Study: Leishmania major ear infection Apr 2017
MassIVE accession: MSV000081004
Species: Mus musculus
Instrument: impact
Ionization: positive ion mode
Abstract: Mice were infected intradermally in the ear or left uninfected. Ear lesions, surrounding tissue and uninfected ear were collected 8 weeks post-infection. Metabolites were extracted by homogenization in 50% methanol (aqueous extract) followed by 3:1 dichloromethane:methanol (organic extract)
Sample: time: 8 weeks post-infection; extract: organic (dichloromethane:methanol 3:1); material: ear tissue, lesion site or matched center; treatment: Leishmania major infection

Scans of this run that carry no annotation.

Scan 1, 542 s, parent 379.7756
strong (>30%): 84.967 86.105 154.951 184.076 190.965 216.984 313.207 331.218
medium (5-30%): 84.088 136.936 149.037 158.931 172.959 210.938 217.981 221.951 228.113 249.963 261.159 264.922 278.865 287.352 297.903 310.894 331.181 332.222 343.199 349.348

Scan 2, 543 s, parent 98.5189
strong (>30%): 87.012 96.016 97.015
medium (5-30%): 74.944 86.025 88.011 90.954
weak (<5%): 75.004 78.008 79.002 82.062 88.963 89.962 95.958

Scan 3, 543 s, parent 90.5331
strong (>30%): 87.012 88.032
medium (5-30%): 79.020 79.080 87.118 88.012

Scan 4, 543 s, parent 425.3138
strong (>30%): 86.103 118.925 136.936 154.947 172.956 180.964 190.966 198.972 216.981 264.269
medium (5-30%): 80.060 84.968 91.061 95.095 104.114 125.005 148.045 158.932 162.951 184.078 194.957 240.030 250.931 265.275 343.195 361.214 367.208 425.309

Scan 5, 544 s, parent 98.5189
strong (>30%): 87.011 96.017 97.016
medium (5-30%): 74.948 75.006 85.009 86.018 88.012 88.029 90.952 95.022
weak (<5%): 78.006 88.956 89.007 92.951

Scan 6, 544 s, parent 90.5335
strong (>30%): 87.011 88.030
medium (5-30%): 78.006 85.010 86.029 87.095

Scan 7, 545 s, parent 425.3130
strong (>30%): 79.063 86.104 136.935 162.953 172.957 180.961 190.967 198.975 216.981 264.270 425.314
medium (5-30%): 77.052 81.076 82.073 83.093 84.967 95.094 98.992 104.115 115.979 130.027 154.944 163.018 168.023 184.079 250.942 331.219 416.233

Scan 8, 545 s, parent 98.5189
strong (>30%): 87.011 96.016 97.016
medium (5-30%): 75.014 78.008 88.012 88.032 90.955
weak (<5%): 79.028 86.016 88.957 92.958 93.012 94.013 94.997 95.017

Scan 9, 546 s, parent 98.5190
strong (>30%): 87.012 96.016 97.016
medium (5-30%): 74.946 75.007 84.014 86.013 88.010 90.110 90.955 91.955 92.962
weak (<5%): 78.006 81.980 88.031 93.966

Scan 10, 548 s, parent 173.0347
strong (>30%): 84.968 88.021 99.010 104.017 122.025 127.004 132.009 150.020
medium (5-30%): 79.005 80.998 84.948 88.997 90.910 95.981 97.014 97.974 100.124 102.974 108.982 117.019 117.956 120.991 130.970 131.936 131.983 133.935 133.977 159.976

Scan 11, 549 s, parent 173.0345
strong (>30%): 99.010 104.014 122.026 132.006 150.018
medium (5-30%): 79.006 81.000 84.967 88.021 90.910 90.956 90.986 97.014 107.957 108.994 113.969 114.978 117.023 118.952 123.031 126.030 126.999 131.023 131.938 131.981 148.982 149.976 156.983

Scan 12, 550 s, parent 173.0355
strong (>30%): 84.968 99.008 122.024 127.005 150.019
medium (5-30%): 74.980 79.004 80.999 88.019 90.913 97.014 97.977 104.013 105.022 108.993 113.973 116.959 117.019 118.989 131.015 132.009 133.978 134.982 136.946 139.983 141.963 145.013 145.999
